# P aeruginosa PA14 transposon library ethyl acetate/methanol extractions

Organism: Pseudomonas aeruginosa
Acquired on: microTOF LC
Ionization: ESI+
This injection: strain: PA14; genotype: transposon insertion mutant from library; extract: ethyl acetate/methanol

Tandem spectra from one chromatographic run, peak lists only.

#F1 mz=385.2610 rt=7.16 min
strong (>30%): 102.0138 160.9971 273.1232
medium (5-30%): 118.9764 274.1261 275.1190
weak (<5%): 161.9969

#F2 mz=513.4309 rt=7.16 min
strong (>30%): 84.0776 149.1299 172.1216 227.1889 230.2060 239.0807 272.1944 286.1660 371.2967 437.2959 475.3158 487.3417 493.4606 495.3668 510.3514 510.5116 511.0226 511.4364 511.7776

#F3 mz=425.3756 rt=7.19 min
strong (>30%): 423.3259
medium (5-30%): 407.2902
weak (<5%): 139.1149 181.0736 391.2646 422.8712

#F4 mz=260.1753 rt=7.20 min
strong (>30%): 146.0556 147.0700 175.0659 176.0647 188.0721
medium (5-30%): 158.0549 159.0742 160.0564 161.0417 172.0711 174.1425 186.0595 200.0817 202.0982 244.1628 247.8518 258.1482 258.3055

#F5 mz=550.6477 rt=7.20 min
strong (>30%): 298.3506
medium (5-30%): 127.0663 159.0742 209.1908 229.1816 296.3410 299.3647 309.1668 314.6941 314.9882 338.2888 363.1491 381.3234 435.3113 457.2715 510.3878 533.4667 547.3768 548.4094

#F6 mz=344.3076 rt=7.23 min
strong (>30%): 230.1585 314.2469 328.2635 329.2707
medium (5-30%): 174.0969 203.1322 231.1539 240.2442 244.1665 245.1844 246.1685 258.1757 330.2717 332.2893 341.2961 342.2516

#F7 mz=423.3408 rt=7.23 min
strong (>30%): 407.2955
medium (5-30%): 187.1095 337.2223 349.2073 352.2751 365.2530 389.2800 391.2411 393.2708 394.2831 403.1980 408.2908 420.1778 420.3607 421.2217 421.3504

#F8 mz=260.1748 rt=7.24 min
strong (>30%): 175.0647 186.0595
medium (5-30%): 102.0469 132.0719 133.0553 144.0824 146.0609 147.0697 172.0792 176.0678 188.0737 189.0744 258.1493

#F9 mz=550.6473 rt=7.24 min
strong (>30%): 298.3452
medium (5-30%): 174.1254 286.1759 299.3495 364.2183 379.1660 498.3203 502.3979 505.4886 547.4597 547.8415 548.4534 548.6126

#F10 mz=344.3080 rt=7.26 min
strong (>30%): 328.2633 329.2712
medium (5-30%): 230.1580 244.1730 245.1759 272.2009 314.2522 330.2789 341.4029 342.2380
weak (<5%): 116.0711 161.1389 174.1258 175.0607 175.1281 202.1255 203.1236 217.1474 240.2296 246.1797 246.7494 258.1930 273.2046 285.2931 288.2289 300.0012 315.2537

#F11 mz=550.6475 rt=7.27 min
strong (>30%): 298.3519 299.3477
medium (5-30%): 135.1222 143.0136 272.1731 287.1802 313.2713 364.1826 399.2921 407.4079 433.3856 546.3967 547.3358 548.3732

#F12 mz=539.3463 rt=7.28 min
strong (>30%): 497.2777
medium (5-30%): 238.0861 441.2226 442.2358 498.2834 537.3947
weak (<5%): 91.0603 298.1603 385.1545 403.2246 459.2232 469.3726 481.5893 515.2881 516.3239

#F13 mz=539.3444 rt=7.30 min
strong (>30%): 497.2820
medium (5-30%): 234.0707 291.1253 441.2132 498.2842 537.3948
weak (<5%): 237.1624 319.3358 344.2705 369.2724 419.2384 422.2454 423.2939 499.2838 515.2878

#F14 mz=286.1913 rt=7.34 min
strong (>30%): 175.0636 186.0578 188.0721
medium (5-30%): 120.0389 130.0653 146.0708 147.0730 158.0467 159.0660 176.0738 185.0750 192.0680 200.0706 202.0799 215.0855 284.2170 284.3257

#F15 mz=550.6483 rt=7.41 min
strong (>30%): 185.9003 298.3475 299.2956
medium (5-30%): 286.1879 308.1039 325.1260 355.1897 363.1744 497.2797

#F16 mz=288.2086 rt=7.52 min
strong (>30%): 175.0662 286.1787
medium (5-30%): 146.0552 147.0660 160.0641 186.0509 188.0729 202.0795

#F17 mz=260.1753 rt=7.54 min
strong (>30%): 133.0553 146.0584 175.0627 176.0621 186.0560
medium (5-30%): 118.0707 147.0695 159.0740 190.0944 201.1114 202.1523 203.0959

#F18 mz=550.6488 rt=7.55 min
strong (>30%): 263.1986 298.3470 313.1878 428.0009 481.4064
medium (5-30%): 149.1061 315.2932 379.1603 423.3456 469.3853

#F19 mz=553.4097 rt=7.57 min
strong (>30%): 313.1828
medium (5-30%): 263.2002 298.3441 314.1829 550.6265 551.6328
weak (<5%): 315.1792

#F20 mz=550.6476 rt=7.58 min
strong (>30%): 313.1812
medium (5-30%): 263.1984 299.3468 314.1873
weak (<5%): 215.1696 298.3536

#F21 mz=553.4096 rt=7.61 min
strong (>30%): 313.1821 550.6282
medium (5-30%): 263.1978 298.3498 312.1750 314.1830 551.6340
weak (<5%): 299.3560 315.1862 468.3503 498.9040 549.3613 551.3409

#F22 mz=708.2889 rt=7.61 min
strong (>30%): 667.2385 668.2399 669.2308
medium (5-30%): 273.0671 299.0313 317.0421 333.0646 335.0646 383.0771 385.0780 399.1209 433.1139 463.0651 595.1487 651.1979 652.2160 653.2034 670.2380 671.2131 675.6122 685.2368
weak (<5%): 235.1247 260.1575 301.0133 347.3755 401.0636 415.1151 424.9998

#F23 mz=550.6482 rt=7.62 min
strong (>30%): 313.1790
medium (5-30%): 141.1293 268.1631 295.1878 297.3129 298.3466 299.3441 314.1772 507.3678 547.4092
weak (<5%): 314.0425 509.3699

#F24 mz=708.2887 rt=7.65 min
strong (>30%): 667.2374
medium (5-30%): 228.9502 279.1042 299.0255 315.0563 361.0632 383.0872 433.1239 435.1255 477.1625 611.1425 636.1957 651.1920 652.2068 668.2343 669.2313 670.2436 685.2548
weak (<5%): 271.2065 317.0387 321.1525 343.0418 421.0938 463.0539 540.0828 555.1173 629.1735 706.6616

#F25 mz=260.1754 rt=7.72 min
strong (>30%): 146.0545 147.0632 175.0620 176.0811 188.0687 222.0097 258.1295

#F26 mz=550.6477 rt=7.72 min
strong (>30%): 253.1867 296.3337 298.3496 437.3586 507.3564 532.4182 548.5995

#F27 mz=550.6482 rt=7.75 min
strong (>30%): 149.0594 174.1254 221.9445 296.3289 298.3479 336.2983 525.3560 547.3968 548.0804

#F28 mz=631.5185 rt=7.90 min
strong (>30%): 419.2533 474.3152 530.3759 531.3731 586.4430
medium (5-30%): 161.1386 306.1367 315.3272 324.2108 362.1845 363.1487 418.2459 420.2824 461.3965 475.3185 476.3206 477.3176 482.5259 532.3625 532.4655 563.4519 587.4521 588.4924

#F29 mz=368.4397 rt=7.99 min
strong (>30%): 284.2913 324.3083

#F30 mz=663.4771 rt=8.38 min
strong (>30%): 383.1423 439.2039 495.2665 496.2656 551.3290 552.3296 607.3883
medium (5-30%): 251.0637 307.1137 327.1689 363.6723 364.1860 384.1435 440.2107 525.3577 554.3223 608.3969
weak (<5%): 147.1208 327.0883 361.1606 512.1760 553.3464 560.0697 603.4309 661.4722

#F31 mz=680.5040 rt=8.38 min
strong (>30%): 439.2080 495.2647 551.3338 607.3912 663.4644
medium (5-30%): 147.1131 307.1087 363.1742 383.1354 440.2154 496.2679 538.1004 552.3307 553.3304 608.4001 609.4106 675.4156
weak (<5%): 293.1521 327.0774 439.3644 441.2368 495.0406 496.5085 497.2555 497.3692 661.1629 664.5142 677.3988

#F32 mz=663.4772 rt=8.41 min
strong (>30%): 439.2043 495.2664 551.3263
medium (5-30%): 327.0817 383.1472 384.1373 440.2059 496.2684 552.3270 553.3291 607.3842 608.3846
weak (<5%): 307.1087 497.2797

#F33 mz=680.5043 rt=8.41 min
strong (>30%): 439.2074 495.2701 496.2696 551.3270 552.3411 607.3978 608.3919 663.4612
medium (5-30%): 147.1208 311.3455 327.0845 383.1430 440.2155 441.2182 497.2748 553.3473 609.3873 662.3599 663.6564 664.4574
weak (<5%): 439.4178 439.6985 573.4226 664.2148

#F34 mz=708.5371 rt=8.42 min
strong (>30%): 495.2659 551.3295 607.3960 608.3879
medium (5-30%): 365.1568 439.1968 440.2105 490.4706 496.2827 552.3343 553.3252 609.3796 663.4526 664.4608 665.4967

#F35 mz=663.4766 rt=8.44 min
strong (>30%): 383.1427 439.2043 495.2666 496.2708 551.3320 607.3922
medium (5-30%): 327.0829 384.1463 440.2090 497.2733 552.3370 553.3323 608.3979
weak (<5%): 307.1047 609.4050 663.4709

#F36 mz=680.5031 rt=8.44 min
strong (>30%): 383.1422 439.2048 495.2667 496.2748 551.3304 552.3306 607.3917 608.3995 663.4592
medium (5-30%): 147.1212 328.0756 384.1536 420.2327 440.2141 441.2103 497.2711 536.2111 550.3842 553.3279 554.2789 609.3969 664.4626
weak (<5%): 307.1096 327.0831 418.6532

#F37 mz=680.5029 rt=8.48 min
strong (>30%): 439.2007 495.2632 496.2691 551.3267 607.3904 608.3960
medium (5-30%): 327.0892 383.1453 440.2053 497.2758 552.3353 553.3423 663.4562 664.4608
weak (<5%): 363.1773 384.1501 570.3280 601.7407 609.4028 623.9886

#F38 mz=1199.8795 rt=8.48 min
strong (>30%): 537.3973 538.4000
medium (5-30%): 539.3949 685.4374 686.4415

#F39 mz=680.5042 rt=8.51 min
strong (>30%): 439.2038 495.2688 496.2701 551.3295 552.3315 607.3922 608.3924
medium (5-30%): 327.0762 383.1393 384.1467 440.2071 497.2668 609.3987 663.4530 664.4487
weak (<5%): 285.0450 531.6423 538.3947 553.3304 610.4011

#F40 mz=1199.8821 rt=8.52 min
strong (>30%): 537.3979
medium (5-30%): 538.4003 539.3973 685.4372 686.4399

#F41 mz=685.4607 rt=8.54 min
strong (>30%): 383.1429 440.2088 485.2606 495.2675 496.2708 497.2566 552.3316 553.3349 593.4041 607.4016 608.4056 609.4037 665.4586 671.2581
medium (5-30%): 315.3050 326.2640 363.1735 384.1416 439.2069 498.2743 505.1742 682.7059

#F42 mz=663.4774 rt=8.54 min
strong (>30%): 383.1403 439.2032 495.2650 551.3273
medium (5-30%): 327.0757 440.2041 496.2693 552.3317 607.3918 608.3959
weak (<5%): 307.1097 384.1426 441.2053 497.2736 553.3309

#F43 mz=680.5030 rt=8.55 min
strong (>30%): 439.2011 495.2658 551.3283 607.3919
medium (5-30%): 307.1081 327.0704 383.1410 384.1418 440.2030 441.2092 496.2682 497.2794 537.4047 552.3243 608.3932 663.4544 664.4519
weak (<5%): 166.0875 308.1254 320.9894 329.0792 364.2188 383.0181 514.1099 545.1603 551.1594 553.3484 609.3973

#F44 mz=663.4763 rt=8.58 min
strong (>30%): 383.1411 439.1996 495.2673 496.2732 551.3285 607.3916
medium (5-30%): 327.0783 384.1464 440.2074 552.3348 608.3945 609.3903
weak (<5%): 441.2203 493.5943 497.2733 553.3319

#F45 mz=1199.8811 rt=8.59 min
strong (>30%): 537.3971
medium (5-30%): 538.4003 539.4020 685.4389 686.4390

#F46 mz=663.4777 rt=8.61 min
strong (>30%): 383.1416 439.2040 495.2652 496.2679 551.3285 552.3365
medium (5-30%): 327.0819 384.1437 440.2045 497.2791 553.3256 607.4006 608.3964 609.4001
weak (<5%): 147.1189 251.0432 298.3145 307.1156 308.1033 328.0810 363.1660 389.8471 441.2109 596.2806

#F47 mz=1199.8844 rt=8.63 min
strong (>30%): 537.3955 538.3976
medium (5-30%): 539.3937 685.4382 686.4371

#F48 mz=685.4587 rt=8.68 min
strong (>30%): 235.1349 309.1334 369.1924 427.2900 439.1902 455.8282 496.2746 569.3995 583.5244 608.3880 630.8373 641.3506

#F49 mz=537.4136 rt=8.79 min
strong (>30%): 145.0174 224.0672 340.7901 369.2133 479.8275
